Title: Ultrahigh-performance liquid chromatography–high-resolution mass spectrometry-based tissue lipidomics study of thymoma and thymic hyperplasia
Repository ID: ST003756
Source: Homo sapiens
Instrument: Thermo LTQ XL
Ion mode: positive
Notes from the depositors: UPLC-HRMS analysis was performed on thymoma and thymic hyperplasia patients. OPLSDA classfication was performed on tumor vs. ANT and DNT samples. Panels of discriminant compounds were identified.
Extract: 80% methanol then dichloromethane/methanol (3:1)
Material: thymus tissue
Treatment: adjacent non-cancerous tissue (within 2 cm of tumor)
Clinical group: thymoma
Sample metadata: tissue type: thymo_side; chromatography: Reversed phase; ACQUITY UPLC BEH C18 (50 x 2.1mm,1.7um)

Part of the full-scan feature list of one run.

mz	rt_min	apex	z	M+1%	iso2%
198.709	17.25	1.2e4	-	-	-
103.205	17.25	1.0e4	-	-	-
877.090	17.25	8.7e3	-	-	-
198.706	17.25	8.3e3	-	-	-
603.466	17.25	8.2e3	-	-	-
920.822	17.25	7.9e3	1	56	-
954.823	17.25	7.2e3	-	-	-
152.070	17.25	3.9e3	-	-	-
907.767	17.27	5.2e4	1	62	28
103.540	17.27	4.8e4	-	-	-
283.741	17.27	2.4e4	-	-	-
219.203	17.27	2.3e4	2	23	-
923.742	17.27	2.1e4	1	66	-
198.712	17.27	1.7e4	-	-	-
225.707	17.27	1.7e4	2	41	-
219.454	17.27	1.3e4	-	-	-
965.886	17.27	9.8e3	-	-	-
577.473	17.27	8.1e3	-	-	-
871.713	17.27	6.5e3	-	-	-
222.419	17.27	6.1e3	-	-	-
315.395	17.27	5.9e3	-	-	-
603.479	17.27	5.9e3	-	-	-
604.502	17.27	5.0e3	-	-	-
212.950	17.27	4.3e3	-	-	-
320.974	17.27	3.9e3	-	-	-
130.581	17.27	3.6e3	-	-	-
956.860	17.28	4.1e4	1	62	-
855.739	17.28	3.0e4	1	51	13
903.865	17.28	2.7e4	1	64	52
881.822	17.28	2.2e4	-	-	-
577.483	17.28	1.7e4	-	-	-
905.804	17.28	1.5e4	-	-	-
429.285	17.28	1.3e4	-	-	-
794.842	17.28	1.2e4	-	-	-
225.957	17.28	1.0e4	-	-	-
212.699	17.28	7.7e3	-	-	-
241.474	17.28	7.4e3	-	-	-
577.440	17.28	6.7e3	-	-	-
986.907	17.28	6.4e3	-	-	-
807.724	17.28	4.5e3	-	-	-
273.493	17.30	1.5e4	-	-	-
198.716	17.30	1.3e4	-	-	-
960.891	17.30	1.1e4	1	67	-
832.773	17.30	8.7e3	1	85	-
198.720	17.30	5.3e3	-	-	-
198.701	17.30	4.5e3	-	-	-
858.789	17.31	1.1e4	1	51	-
198.718	17.31	1.1e4	-	-	-
223.148	17.31	7.7e3	-	-	-
946.841	17.31	6.5e3	-	-	-
852.818	17.33	1.5e4	-	-	-
502.291	17.34	4.4e3	-	-	-
954.845	17.36	1.9e4	-	-	-
808.772	17.36	7.7e3	1	75	-
918.811	17.36	3.1e3	-	-	-
885.727	17.38	4.9e3	-	-	-
921.783	17.38	4.0e3	-	-	-
944.861	17.39	4.7e4	1	61	21
895.769	17.39	2.0e4	1	55	24
869.754	17.39	1.4e4	1	73	25
102.207	17.39	1.2e4	-	-	-
860.804	17.39	9.7e3	1	58	-
478.290	17.39	8.7e3	-	-	-
942.843	17.39	7.6e3	-	-	-
144.065	17.39	7.3e3	-	-	-
101.872	17.39	5.7e3	-	-	-
864.767	17.39	4.5e3	-	-	-
736.541	17.39	3.3e3	-	-	-
982.875	17.39	3.2e3	-	-	-
116.143	17.41	6.5e4	-	-	-
196.818	17.41	1.2e4	-	-	-
911.742	17.41	6.5e3	1	92	-
843.738	17.41	4.2e3	-	-	-
922.785	17.41	4.1e3	-	-	-
834.788	17.42	1.3e4	1	67	-
888.832	17.42	5.3e3	-	-	-
287.073	17.42	3.1e3	-	-	-
857.754	17.44	2.1e4	1	57	18
908.863	17.44	6.8e3	-	-	-
837.807	17.44	3.0e3	-	-	-
873.729	17.46	6.7e3	-	-	-
109.075	17.46	3.5e3	-	-	-
822.787	17.47	4.9e3	1	57	-
876.830	17.47	4.0e3	-	-	-
103.429	17.51	2.3e4	-	-	-
103.540	17.51	1.2e4	-	-	-
907.873	17.51	9.7e3	-	-	-
905.753	17.51	5.4e3	-	-	-
985.893	17.51	3.9e3	-	-	-
909.784	17.52	5.5e4	1	63	19
103.764	17.52	4.7e4	-	-	-
961.895	17.52	1.6e4	1	26	-
905.786	17.52	1.5e4	1	56	-
103.876	17.52	7.5e3	-	-	-
879.773	17.52	7.1e3	-	-	-
429.274	17.52	6.3e3	-	-	-
935.799	17.52	5.3e3	1	83	-
961.861	17.52	4.4e3	-	-	-
948.854	17.52	4.2e3	1	65	-
226.461	17.52	4.1e3	-	-	-
275.277	17.52	3.6e3	-	-	-
848.803	17.52	3.5e3	-	-	-
888.815	17.52	3.4e3	-	-	-
876.779	17.52	3.3e3	-	-	-
100.873	17.54	2.2e4	-	-	-
925.758	17.54	2.1e4	1	55	22
906.815	17.54	1.3e4	-	-	-
879.850	17.54	1.3e4	-	-	-
909.856	17.54	9.9e3	1	32	-
198.712	17.54	8.0e3	-	-	-
226.211	17.54	7.1e3	-	-	-
988.923	17.54	5.1e3	1	92	-
219.707	17.54	3.5e3	-	-	-
605.492	17.54	3.4e3	-	-	-
883.770	17.56	2.8e4	1	55	16
899.743	17.56	8.5e3	1	50	-
984.891	17.56	6.3e3	-	-	-
861.809	17.56	3.9e3	-	-	-
888.871	17.56	3.3e3	-	-	-
886.820	17.57	5.0e3	-	-	-
955.838	17.57	4.1e3	-	-	-
502.291	17.59	3.6e3	-	-	-
924.800	17.59	3.2e3	-	-	-
897.784	17.61	3.9e3	-	-	-
965.823	17.61	3.3e3	-	-	-
158.081	17.62	3.7e3	-	-	-
786.767	17.62	3.6e3	-	-	-
946.876	17.64	3.9e4	1	54	18
866.815	17.64	3.8e4	-	-	-
890.848	17.64	5.0e3	1	83	-
862.819	17.66	1.2e4	1	60	-
836.804	17.66	1.0e4	1	60	23
888.835	17.66	5.7e3	1	73	-
478.291	17.66	5.2e3	-	-	-
728.556	17.66	4.7e3	-	-	-
810.789	17.66	3.3e3	-	-	-
196.820	17.67	8.8e3	-	-	-
198.721	17.67	4.5e3	-	-	-
901.756	17.69	3.8e3	-	-	-
100.986	17.71	1.2e4	-	-	-
885.784	17.71	9.9e3	1	67	-
806.794	17.71	3.7e3	-	-	-
121.120	17.72	1.2e4	-	-	-
279.154	17.72	4.5e3	-	-	-
880.796	17.72	3.9e3	-	-	-
960.892	17.78	5.7e4	1	57	17
103.653	17.78	7.6e3	-	-	-
937.815	17.78	3.9e3	1	86	-
850.818	17.78	3.2e3	-	-	-
100.762	17.79	3.4e4	-	-	-
100.874	17.79	1.9e4	-	-	-
103.877	17.79	1.4e4	-	-	-
911.800	17.79	1.2e4	1	69	19
986.907	17.79	9.2e3	1	65	-
937.885	17.79	6.2e3	-	-	-
103.988	17.79	4.8e3	-	-	-
429.250	17.81	3.4e3	-	-	-
908.883	17.83	6.1e3	-	-	-
927.773	17.83	4.0e3	-	-	-
196.818	17.85	7.4e3	-	-	-
894.845	17.92	1.8e4	-	-	-
